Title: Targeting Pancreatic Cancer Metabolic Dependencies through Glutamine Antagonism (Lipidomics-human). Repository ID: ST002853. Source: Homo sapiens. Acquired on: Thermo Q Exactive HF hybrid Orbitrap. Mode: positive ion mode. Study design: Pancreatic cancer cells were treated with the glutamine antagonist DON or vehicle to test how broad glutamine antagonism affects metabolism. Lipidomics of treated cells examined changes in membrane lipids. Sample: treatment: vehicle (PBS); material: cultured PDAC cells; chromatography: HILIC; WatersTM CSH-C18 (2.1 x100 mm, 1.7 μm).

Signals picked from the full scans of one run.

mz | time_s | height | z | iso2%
77.733 | 357 | 3.6e4 | - | -
121.537 | 357 | 3.6e4 | - | -
97.040 | 357 | 3.1e4 | - | -
279.101 | 357 | 2.0e4 | - | -
382.876 | 357 | 1.9e4 | - | -
235.913 | 358 | 8.8e4 | - | -
105.954 | 358 | 4.3e4 | - | -
77.766 | 358 | 4.2e4 | - | -
77.778 | 358 | 3.0e4 | - | -
246.114 | 358 | 2.7e4 | - | -
106.053 | 358 | 2.6e4 | - | -
162.076 | 358 | 2.5e4 | - | -
264.144 | 358 | 2.4e4 | - | -
225.196 | 358 | 2.3e4 | - | -
305.124 | 358 | 2.2e4 | - | -
192.015 | 358 | 2.1e4 | - | -
268.157 | 358 | 2.0e4 | - | -
219.048 | 358 | 2.0e4 | - | -
98.024 | 358 | 1.9e4 | - | -
233.915 | 359 | 9.2e4 | - | -
136.023 | 359 | 7.1e4 | - | -
121.472 | 359 | 6.9e4 | - | -
77.745 | 359 | 5.9e4 | - | -
121.517 | 359 | 4.6e4 | - | -
136.091 | 359 | 4.3e4 | - | -
264.082 | 359 | 3.7e4 | - | -
485.982 | 359 | 3.2e4 | - | -
324.091 | 359 | 2.6e4 | - | -
77.779 | 359 | 2.4e4 | - | -
347.242 | 359 | 2.3e4 | - | -
213.095 | 359 | 2.3e4 | - | -
382.316 | 359 | 2.2e4 | - | -
100.022 | 359 | 2.1e4 | - | -
199.169 | 359 | 2.1e4 | - | -
77.722 | 359 | 2.0e4 | - | -
280.133 | 359 | 1.9e4 | - | -
261.131 | 359 | 1.9e4 | - | -
121.516 | 361 | 6.2e4 | - | -
77.768 | 361 | 4.8e4 | - | -
77.778 | 361 | 3.6e4 | - | -
77.733 | 361 | 3.2e4 | - | -
121.494 | 361 | 3.1e4 | - | -
121.450 | 361 | 3.0e4 | - | -
212.164 | 361 | 2.5e4 | - | -
171.077 | 361 | 1.8e4 | - | -
77.745 | 362 | 4.2e4 | - | -
184.097 | 363 | 1.1e5 | - | -
77.744 | 363 | 4.5e4 | - | -
144.950 | 363 | 3.5e4 | - | -
256.176 | 363 | 2.7e4 | - | -
155.082 | 363 | 2.6e4 | - | -
121.538 | 363 | 2.4e4 | - | -
485.978 | 363 | 2.2e4 | - | -
142.123 | 363 | 1.9e4 | - | -
81.045 | 365 | 9.7e4 | - | -
132.102 | 365 | 8.9e4 | - | -
212.039 | 365 | 6.8e4 | - | -
161.100 | 365 | 2.9e4 | - | -
202.922 | 366 | 6.7e4 | - | -
212.033 | 366 | 2.7e4 | - | -
174.113 | 366 | 2.5e4 | - | -
270.190 | 366 | 2.1e4 | - | -
139.050 | 366 | 2.1e4 | - | -
148.133 | 366 | 1.9e4 | - | -
237.911 | 366 | 1.8e4 | - | -
77.745 | 367 | 3.2e4 | - | -
258.074 | 367 | 2.8e4 | - | -
182.056 | 369 | 4.4e4 | - | -
276.126 | 369 | 2.8e4 | - | -
220.176 | 370 | 7.0e4 | - | -
172.133 | 370 | 3.2e4 | - | -
121.493 | 370 | 2.5e4 | - | -
96.958 | 371 | 4.5e4 | - | -
214.069 | 373 | 5.2e4 | - | -
137.984 | 374 | 5.0e4 | - | -
203.956 | 377 | 2.9e4 | - | -
162.929 | 378 | 6.6e4 | - | -
204.123 | 379 | 2.4e4 | - | -
121.474 | 379 | 1.9e4 | - | -
137.046 | 382 | 9.0e4 | - | -
74.061 | 384 | 4.2e4 | - | -
98.072 | 385 | 1.4e5 | - | -
73.077 | 385 | 9.2e4 | - | -
87.056 | 385 | 6.2e4 | - | -
101.072 | 385 | 4.3e4 | - | -
84.056 | 385 | 3.9e4 | - | -
250.128 | 388 | 2.3e4 | - | -
227.029 | 388 | 2.0e4 | - | -
370.154 | 391 | 5.8e4 | 1 | -
121.495 | 391 | 2.6e4 | - | -
187.144 | 391 | 2.4e4 | - | -
212.152 | 392 | 6.7e4 | - | -
145.014 | 392 | 3.6e4 | - | -
100.040 | 392 | 3.0e4 | - | -
156.066 | 393 | 1.5e5 | - | -
121.516 | 396 | 2.9e4 | - | -
121.472 | 398 | 3.8e4 | - | -
300.120 | 398 | 3.6e4 | - | -
113.035 | 399 | 1.7e5 | - | -
77.767 | 399 | 2.6e4 | - | -
